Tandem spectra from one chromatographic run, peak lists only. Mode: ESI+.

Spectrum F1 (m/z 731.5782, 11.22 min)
w (<5%) at m/z 127.1111, 355.2908, 407.3212.
m (5-30%) at m/z 184.0753, 449.3247, 475.3435, 577.5270, 578.5195, 589.5246, 590.5258, 599.4993, 600.5029, 729.5681.
s (>30%) at m/z 731.5775.

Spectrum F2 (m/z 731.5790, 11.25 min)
w (<5%) at m/z 184.0739, 578.5189, 627.5374, 647.5257.
m (5-30%) at m/z 155.0661, 381.3031, 449.3246, 475.3435, 577.5198, 589.5222, 590.5208, 599.5032, 729.5762.
s (>30%) at m/z 731.5811.

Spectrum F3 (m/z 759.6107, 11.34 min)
w (<5%) at m/z 184.0728, 381.3009, 588.4517.
m (5-30%) at m/z 321.2366, 531.4019, 757.5972.
s (>30%) at m/z 759.6099.

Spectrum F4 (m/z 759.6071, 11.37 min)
w (<5%) at m/z 184.0742, 322.2440, 475.3365, 503.3676, 504.3722, 615.4985, 625.5206.
m (5-30%) at m/z 321.2407, 439.3775, 481.3891, 531.3999, 757.5977.
s (>30%) at m/z 759.6097.

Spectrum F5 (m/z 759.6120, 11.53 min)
w (<5%) at m/z 293.2087, 322.2410, 439.3833, 476.3389, 503.3773, 505.3874, 673.5347, 674.5504, 757.6813.
m (5-30%) at m/z 184.0771, 321.2424, 475.3431, 757.5949.
s (>30%) at m/z 759.6119.

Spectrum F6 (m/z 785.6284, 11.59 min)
w (<5%) at m/z 613.4808.
m (5-30%) at m/z 124.0866, 184.0723, 293.2075, 321.2387, 503.3706, 647.5186, 648.5272, 699.5559, 783.6120.
s (>30%) at m/z 785.6265.

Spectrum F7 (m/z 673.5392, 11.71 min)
w (<5%) at m/z 225.2252, 383.3109, 391.2771, 409.3302, 431.3064, 564.5101.
m (5-30%) at m/z 369.2997, 563.5076, 585.4864.
s (>30%) at m/z 673.5398.

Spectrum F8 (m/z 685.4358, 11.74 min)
w (<5%) at m/z 685.5334.
s (>30%) at m/z 685.4366.

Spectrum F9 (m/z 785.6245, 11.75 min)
w (<5%) at m/z 123.0933, 529.3892, 607.3959, 663.4548.
m (5-30%) at m/z 125.0845, 184.0735, 293.2076, 319.2295, 465.3939, 613.4783, 647.5227, 783.6131.
s (>30%) at m/z 124.0869, 785.6265.

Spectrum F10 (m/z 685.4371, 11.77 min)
w (<5%) at m/z 497.2726.
s (>30%) at m/z 685.4374.

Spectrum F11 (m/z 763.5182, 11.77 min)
w (<5%) at m/z 98.0725, 102.0752, 321.2397, 322.2491, 323.2581, 439.3846, 465.3890, 700.5614.
m (5-30%) at m/z 699.5568, 759.6082, 760.6185.
s (>30%) at m/z 101.0718, 761.6276.

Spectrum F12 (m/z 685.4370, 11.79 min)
s (>30%) at m/z 685.4369.

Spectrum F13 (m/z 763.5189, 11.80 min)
w (<5%) at m/z 59.0632, 699.5474, 759.6160.
m (5-30%) at m/z 102.0735, 760.6116, 761.6273.
s (>30%) at m/z 101.0718.

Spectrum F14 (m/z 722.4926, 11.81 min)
w (<5%) at m/z 496.2717, 552.3330, 608.3936, 664.4609.
m (5-30%) at m/z 495.2654, 551.3290, 607.3918, 663.4546, 686.4394.
s (>30%) at m/z 685.4367.

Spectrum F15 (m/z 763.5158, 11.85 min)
w (<5%) at m/z 102.0747, 439.3783, 467.4094, 505.3885, 533.4161, 619.5358, 761.5380.
m (5-30%) at m/z 323.2556, 699.5530, 759.6151, 760.6165.
s (>30%) at m/z 101.0714, 761.6262.

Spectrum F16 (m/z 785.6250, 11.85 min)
w (<5%) at m/z 107.9683, 320.2279, 321.2411, 467.4112, 505.3894, 557.4138, 613.4807, 699.5497.
m (5-30%) at m/z 124.0872, 184.0736, 319.2247, 529.3870, 783.6155.
s (>30%) at m/z 785.6267.

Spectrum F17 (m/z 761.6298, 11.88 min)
w (<5%) at m/z 293.2125, 323.2582, 439.3789, 475.3387, 477.3478, 589.4652, 590.4826, 673.5431, 674.5384.
m (5-30%) at m/z 101.0717, 699.5568, 700.5626, 759.6128.
s (>30%) at m/z 761.6292.

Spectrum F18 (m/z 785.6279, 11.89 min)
w (<5%) at m/z 125.0887, 293.2159, 465.3914, 467.4124, 613.4773, 615.4812, 641.5173, 699.5709.
m (5-30%) at m/z 124.0871, 184.0732, 319.2238, 321.2442, 783.6127.
s (>30%) at m/z 785.6269.

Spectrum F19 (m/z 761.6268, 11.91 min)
w (<5%) at m/z 321.2424, 439.3832, 461.3572, 505.3946, 533.4210, 673.5397, 700.5583, 758.5952.
m (5-30%) at m/z 101.0702, 323.2560, 759.6154.
s (>30%) at m/z 761.6269.

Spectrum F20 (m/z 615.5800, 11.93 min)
w (<5%) at m/z 613.5511.
s (>30%) at m/z 615.5806.

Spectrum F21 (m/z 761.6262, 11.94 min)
w (<5%) at m/z 321.2510, 505.3845, 623.5015, 645.5391, 699.5596, 700.5476, 758.5984.
m (5-30%) at m/z 101.0710, 439.3807, 461.3660, 465.3965.
s (>30%) at m/z 759.6129, 761.6276.

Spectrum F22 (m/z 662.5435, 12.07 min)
m (5-30%) at m/z 155.1421, 311.2911, 383.3197, 405.2976, 411.3510, 433.3320, 439.1974, 439.3738, 461.3593, 467.4112, 468.4124, 489.3920, 495.2628.
s (>30%) at m/z 662.5404.

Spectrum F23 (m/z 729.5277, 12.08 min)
m (5-30%) at m/z 383.3238, 405.2940, 495.4389, 663.5457, 687.4443, 727.5613.
s (>30%) at m/z 661.5384, 662.5373, 685.4365, 686.4359.

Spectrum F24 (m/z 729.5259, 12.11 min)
w (<5%) at m/z 727.4833, 727.6279.
m (5-30%) at m/z 663.5483, 687.4423.
s (>30%) at m/z 661.5362, 662.5396, 685.4360, 686.4411.

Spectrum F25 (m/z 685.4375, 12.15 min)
w (<5%) at m/z 311.3006, 683.4226.
m (5-30%) at m/z 383.3145, 439.3782, 467.4018, 493.4222, 683.6260.
s (>30%) at m/z 685.4370.

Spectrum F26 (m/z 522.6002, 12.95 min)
w (<5%) at m/z 521.2892.
s (>30%) at m/z 522.5983.

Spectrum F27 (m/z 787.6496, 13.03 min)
w (<5%) at m/z 184.0726, 467.4109, 615.4974, 700.5703.
m (5-30%) at m/z 321.2376, 531.4041, 648.5623, 701.5720, 702.5673, 785.6345.
s (>30%) at m/z 787.6416.

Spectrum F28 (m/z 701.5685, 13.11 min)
w (<5%) at m/z 295.9053, 578.5288.
m (5-30%) at m/z 155.0113, 337.2738, 338.2836, 365.0993, 397.3314, 419.3208, 603.5345, 604.5396, 699.5693.
s (>30%) at m/z 184.0732, 701.5696.

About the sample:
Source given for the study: food metagenome
Acquired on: maXis
Method: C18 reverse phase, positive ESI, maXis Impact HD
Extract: ethanol-water
Material: beverage
Title: GFOP - Food - Plate1-26;28
MassIVE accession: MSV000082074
